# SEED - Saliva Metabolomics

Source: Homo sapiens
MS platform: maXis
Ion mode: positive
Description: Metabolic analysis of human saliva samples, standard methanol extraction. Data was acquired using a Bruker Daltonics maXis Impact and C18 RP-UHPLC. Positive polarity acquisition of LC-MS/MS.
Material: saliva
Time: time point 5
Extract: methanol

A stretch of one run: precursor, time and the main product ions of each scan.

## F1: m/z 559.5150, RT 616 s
284.8189 7
557.4474 7
557.4947 18
559.5185 100

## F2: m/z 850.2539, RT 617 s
223.0647 21
267.0004 7
281.0523 14
285.0103 17
297.0834 9
299.0634 27
341.0187 14
355.0714 100
356.0710 32
357.0688 19
359.0302 29
360.0293 8
371.1018 35
372.1028 12
373.0961 8
429.0892 23
430.0899 8
445.1203 14

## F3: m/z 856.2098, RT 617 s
223.0656 7
225.0627 3
285.0100 3
287.0092 3
299.0618 5
300.0638 3
301.0630 4
355.0716 19
356.0711 12
357.0686 18
358.0679 6
359.0280 5
360.0319 4
361.0291 4
372.1040 4
373.1003 7
431.0904 6
856.2072 100

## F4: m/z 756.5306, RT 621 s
184.0736 6
339.2891 9
577.5327 5
613.5123 5
645.5435 12
756.5312 100

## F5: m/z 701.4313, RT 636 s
123.0425 4
184.0720 5
216.9241 6
223.0639 5
226.9533 4
228.1483 11
355.0694 10
497.2765 5
645.3709 100
646.3737 36
647.3721 12
698.6509 4
699.3307 4

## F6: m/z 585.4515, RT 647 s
181.0832 2
191.0713 1
209.0777 1
529.3920 4
530.3837 2
582.3728 1
585.4496 100

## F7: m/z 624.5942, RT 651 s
269.2528 2
283.2652 7
297.2798 9
298.2828 2
311.2945 3
393.9757 2
455.9948 3
475.9974 3
477.9929 4
540.0051 14
558.0154 4
621.5464 4
622.0300 100
622.5461 2
623.0321 20
624.5970 4

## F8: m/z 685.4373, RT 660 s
685.4372 100

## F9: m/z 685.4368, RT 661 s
685.4367 100

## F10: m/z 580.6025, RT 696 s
123.0423 7
223.0965 5
237.1114 4
268.3004 100
269.3029 25
284.2962 4
286.3091 13
287.3165 7
296.3295 4
312.3290 14
562.5912 20
563.5980 18
577.3619 3
577.4050 5
578.6586 46
580.6062 6

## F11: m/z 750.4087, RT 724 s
709.3804 100
710.3831 50
711.3795 54
712.3837 18
713.3862 3

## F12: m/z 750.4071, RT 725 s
709.3802 100
710.3839 49
711.3802 50
712.3820 20
713.3861 3

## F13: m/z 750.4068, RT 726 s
709.3806 100
710.3840 48
711.3804 54
712.3824 19
713.3856 3

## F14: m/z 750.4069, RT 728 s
361.2748 6
387.2895 7
709.3805 100
710.3842 48
711.3799 53
712.3835 19
713.3849 3
